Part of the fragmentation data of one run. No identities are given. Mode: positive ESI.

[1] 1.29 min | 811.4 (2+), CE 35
666.2 -- 25;
680.1 -- 100;
681.0 -- 15;
722.4 -- 18;
723.2 -- 11;
736.4 -- 89;
737.1 -- 86;
788.1 -- 18;
789.0 -- 11;
1065.5 -- 15;
1164.5 -- 28;
1165.6 -- 18;
1221.6 -- 17;
1222.7 -- 11

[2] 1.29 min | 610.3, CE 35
195.1 -- 15;
236.1 -- 8;
365.3 -- 10;
366.3 -- 5;
368.2 -- 10;
395.4 -- 5;
396.4 -- 6;
397.3 -- 93;
398.3 -- 26;
436.2 -- 17;
448.3 -- 100;
449.3 -- 24;
577.3 -- 25;
578.4 -- 9

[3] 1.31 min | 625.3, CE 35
195.2 -- 5;
324.2 -- 3;
381.2 -- 9;
395.3 -- 17;
396.2 -- 7;
411.3 -- 9;
413.2 -- 55;
414.3 -- 7;
448.5 -- 2;
592.7 -- 3;
593.4 -- 10;
594.4 -- 4;
607.3 -- 100;
608.5 -- 35

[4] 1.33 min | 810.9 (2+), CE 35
666.1 -- 21;
680.1 -- 72;
681.0 -- 16;
722.4 -- 9;
723.1 -- 10;
736.6 -- 100;
737.5 -- 26;
788.2 -- 16;
793.2 -- 10;
1065.6 -- 9;
1164.6 -- 25;
1165.6 -- 11;
1221.6 -- 10;
1222.7 -- 8

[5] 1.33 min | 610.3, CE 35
195.1 -- 18;
236.2 -- 11;
365.3 -- 12;
368.1 -- 10;
395.3 -- 6;
396.4 -- 7;
397.3 -- 100;
398.3 -- 23;
436.3 -- 12;
448.2 -- 95;
449.3 -- 24;
450.4 -- 5;
577.3 -- 22;
578.4 -- 8

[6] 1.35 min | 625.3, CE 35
195.2 -- 3;
363.6 -- 3;
381.3 -- 8;
395.3 -- 15;
397.3 -- 3;
411.4 -- 10;
413.2 -- 71;
414.3 -- 10;
436.3 -- 3;
592.8 -- 5;
593.4 -- 19;
594.4 -- 5;
607.3 -- 100;
608.4 -- 36

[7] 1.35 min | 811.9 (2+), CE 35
666.1 -- 15;
680.1 -- 54;
681.1 -- 12;
722.6 -- 12;
727.7 -- 7;
736.7 -- 100;
737.6 -- 20;
788.2 -- 20;
789.1 -- 6;
793.7 -- 8;
1065.6 -- 7;
1164.6 -- 20;
1165.6 -- 11;
1221.6 -- 9

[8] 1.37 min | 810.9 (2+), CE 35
666.1 -- 23;
679.9 -- 56;
680.6 -- 49;
722.6 -- 27;
736.4 -- 100;
737.1 -- 78;
787.9 -- 21;
788.7 -- 11;
793.2 -- 14;
1065.6 -- 17;
1164.6 -- 26;
1165.6 -- 21;
1221.6 -- 13;
1222.6 -- 8

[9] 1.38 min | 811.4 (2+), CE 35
666.1 -- 11;
680.1 -- 54;
681.2 -- 11;
722.5 -- 15;
728.2 -- 5;
736.6 -- 100;
737.6 -- 22;
788.2 -- 15;
793.6 -- 5;
1065.6 -- 7;
1164.6 -- 22;
1165.6 -- 8;
1221.6 -- 7;
1222.6 -- 6

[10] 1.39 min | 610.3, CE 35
195.2 -- 14;
236.3 -- 7;
365.3 -- 14;
366.3 -- 5;
368.2 -- 12;
396.3 -- 6;
397.3 -- 97;
398.4 -- 26;
436.2 -- 13;
448.2 -- 100;
449.2 -- 25;
577.3 -- 24;
578.3 -- 9;
592.3 -- 5

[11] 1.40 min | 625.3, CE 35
195.3 -- 5;
381.4 -- 7;
395.4 -- 19;
396.4 -- 4;
411.3 -- 10;
412.5 -- 4;
413.3 -- 56;
414.3 -- 13;
448.3 -- 4;
450.3 -- 4;
593.4 -- 14;
594.4 -- 4;
607.3 -- 100;
608.3 -- 29

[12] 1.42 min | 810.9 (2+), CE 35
665.9 -- 9;
666.6 -- 11;
680.1 -- 55;
681.0 -- 15;
722.4 -- 7;
723.1 -- 12;
736.7 -- 100;
737.6 -- 20;
788.0 -- 16;
788.8 -- 8;
1065.6 -- 12;
1164.5 -- 15;
1165.7 -- 14;
1221.6 -- 8

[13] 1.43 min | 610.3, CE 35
195.2 -- 15;
236.3 -- 8;
365.3 -- 11;
366.2 -- 6;
368.3 -- 10;
396.5 -- 9;
397.3 -- 100;
398.4 -- 27;
399.4 -- 5;
436.3 -- 10;
448.3 -- 96;
449.3 -- 25;
577.4 -- 24;
578.4 -- 7

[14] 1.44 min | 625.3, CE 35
363.4 -- 4;
381.3 -- 10;
395.4 -- 15;
396.3 -- 4;
411.3 -- 5;
412.3 -- 5;
413.3 -- 45;
414.3 -- 11;
450.2 -- 6;
593.4 -- 11;
594.4 -- 5;
607.3 -- 100;
608.4 -- 27;
609.5 -- 6

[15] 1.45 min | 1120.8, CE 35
570.6 -- 5;
598.3 -- 5;
647.4 -- 12;
648.5 -- 5;
665.4 -- 31;
666.4 -- 53;
667.5 -- 10;
893.1 -- 12;
1044.6 -- 33;
1046.1 -- 4;
1066.5 -- 5;
1084.7 -- 27;
1102.6 -- 100;
1103.4 -- 9

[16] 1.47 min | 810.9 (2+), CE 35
665.8 -- 10;
666.6 -- 10;
679.8 -- 34;
680.6 -- 33;
722.6 -- 16;
727.9 -- 9;
736.6 -- 100;
737.5 -- 17;
787.9 -- 11;
788.7 -- 12;
1065.6 -- 11;
1164.6 -- 23;
1165.6 -- 12;
1221.6 -- 9

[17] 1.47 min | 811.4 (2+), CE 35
666.1 -- 26;
680.1 -- 100;
681.2 -- 14;
722.6 -- 29;
736.4 -- 92;
737.1 -- 93;
738.0 -- 12;
788.1 -- 30;
793.6 -- 11;
1065.6 -- 14;
1164.6 -- 31;
1165.6 -- 17;
1221.6 -- 14;
1222.6 -- 10

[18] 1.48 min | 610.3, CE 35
195.1 -- 16;
236.2 -- 7;
365.3 -- 12;
366.3 -- 4;
368.4 -- 7;
397.2 -- 100;
398.3 -- 26;
399.4 -- 3;
436.3 -- 11;
448.3 -- 92;
449.2 -- 22;
577.3 -- 20;
578.4 -- 8;
591.4 -- 4

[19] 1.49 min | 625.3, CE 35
195.1 -- 4;
353.6 -- 4;
381.3 -- 6;
395.4 -- 11;
396.3 -- 5;
411.3 -- 7;
413.2 -- 38;
414.2 -- 6;
448.4 -- 3;
450.4 -- 3;
593.3 -- 14;
594.3 -- 4;
607.3 -- 100;
608.5 -- 34

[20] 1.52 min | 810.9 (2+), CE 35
666.2 -- 34;
680.1 -- 100;
681.2 -- 20;
722.4 -- 22;
723.2 -- 11;
736.4 -- 77;
737.1 -- 94;
788.2 -- 29;
793.3 -- 14;
1065.5 -- 13;
1164.6 -- 32;
1165.6 -- 22;
1166.6 -- 9;
1221.7 -- 11

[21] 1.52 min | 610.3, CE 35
195.1 -- 16;
236.3 -- 7;
365.2 -- 12;
366.3 -- 4;
368.3 -- 7;
395.3 -- 6;
397.2 -- 100;
398.3 -- 24;
436.2 -- 11;
448.3 -- 89;
449.3 -- 23;
450.3 -- 4;
577.3 -- 25;
578.4 -- 10

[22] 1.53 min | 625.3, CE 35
195.1 -- 7;
363.3 -- 5;
381.3 -- 8;
395.4 -- 18;
396.3 -- 4;
411.3 -- 6;
413.2 -- 56;
414.3 -- 15;
436.1 -- 4;
593.4 -- 11;
594.3 -- 3;
607.3 -- 100;
608.4 -- 38;
609.4 -- 4

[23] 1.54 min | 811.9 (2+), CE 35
666.1 -- 14;
680.1 -- 42;
681.1 -- 13;
722.6 -- 13;
727.9 -- 7;
736.6 -- 100;
737.7 -- 21;
788.2 -- 18;
789.0 -- 6;
1065.5 -- 8;
1066.5 -- 8;
1164.5 -- 13;
1165.6 -- 11;
1221.7 -- 7

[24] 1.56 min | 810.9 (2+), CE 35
666.1 -- 16;
680.1 -- 55;
681.1 -- 19;
722.6 -- 15;
736.7 -- 100;
737.6 -- 16;
787.8 -- 11;
788.5 -- 10;
793.2 -- 7;
1065.6 -- 7;
1164.5 -- 19;
1165.5 -- 7;
1221.6 -- 7;
1222.6 -- 6

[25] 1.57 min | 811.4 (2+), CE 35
666.1 -- 12;
680.1 -- 57;
680.9 -- 5;
722.6 -- 13;
728.0 -- 6;
736.6 -- 100;
737.6 -- 22;
788.2 -- 17;
793.5 -- 5;
1065.5 -- 6;
1164.7 -- 17;
1165.6 -- 10;
1221.6 -- 7;
1222.6 -- 5

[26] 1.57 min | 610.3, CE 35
195.1 -- 16;
236.1 -- 7;
365.3 -- 13;
368.3 -- 13;
395.2 -- 6;
396.5 -- 9;
397.3 -- 100;
398.3 -- 23;
436.3 -- 13;
448.3 -- 99;
449.3 -- 22;
450.3 -- 5;
577.4 -- 25;
578.3 -- 8

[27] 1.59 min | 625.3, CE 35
195.2 -- 4;
354.1 -- 3;
363.3 -- 3;
381.3 -- 6;
395.4 -- 14;
396.3 -- 7;
411.4 -- 6;
413.2 -- 50;
414.3 -- 9;
593.3 -- 20;
594.3 -- 7;
607.4 -- 100;
608.3 -- 38;
609.4 -- 3

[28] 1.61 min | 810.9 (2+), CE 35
666.0 -- 24;
680.1 -- 83;
681.0 -- 22;
722.4 -- 17;
723.2 -- 11;
736.4 -- 100;
737.1 -- 88;
787.8 -- 11;
788.4 -- 16;
793.7 -- 15;
1065.6 -- 12;
1164.5 -- 29;
1165.7 -- 17;
1221.6 -- 14

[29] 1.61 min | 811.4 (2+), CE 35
665.9 -- 12;
666.6 -- 10;
679.8 -- 34;
680.6 -- 36;
722.6 -- 15;
736.7 -- 100;
737.6 -- 20;
788.0 -- 9;
788.6 -- 8;
793.1 -- 8;
1065.6 -- 6;
1164.6 -- 18;
1165.6 -- 10;
1221.7 -- 8

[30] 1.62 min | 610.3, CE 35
195.2 -- 17;
236.2 -- 6;
365.2 -- 14;
366.4 -- 7;
368.2 -- 11;
396.4 -- 8;
397.3 -- 100;
398.3 -- 29;
436.2 -- 10;
448.3 -- 93;
449.3 -- 22;
577.3 -- 28;
578.4 -- 9;
592.4 -- 5

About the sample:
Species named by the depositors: Glycine max
Acquired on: LTQ-FT (Thermo Fisher Scientific)
Sample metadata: tissue: green seed; cultivar: Koitozairai; organism: Glycine max
Project: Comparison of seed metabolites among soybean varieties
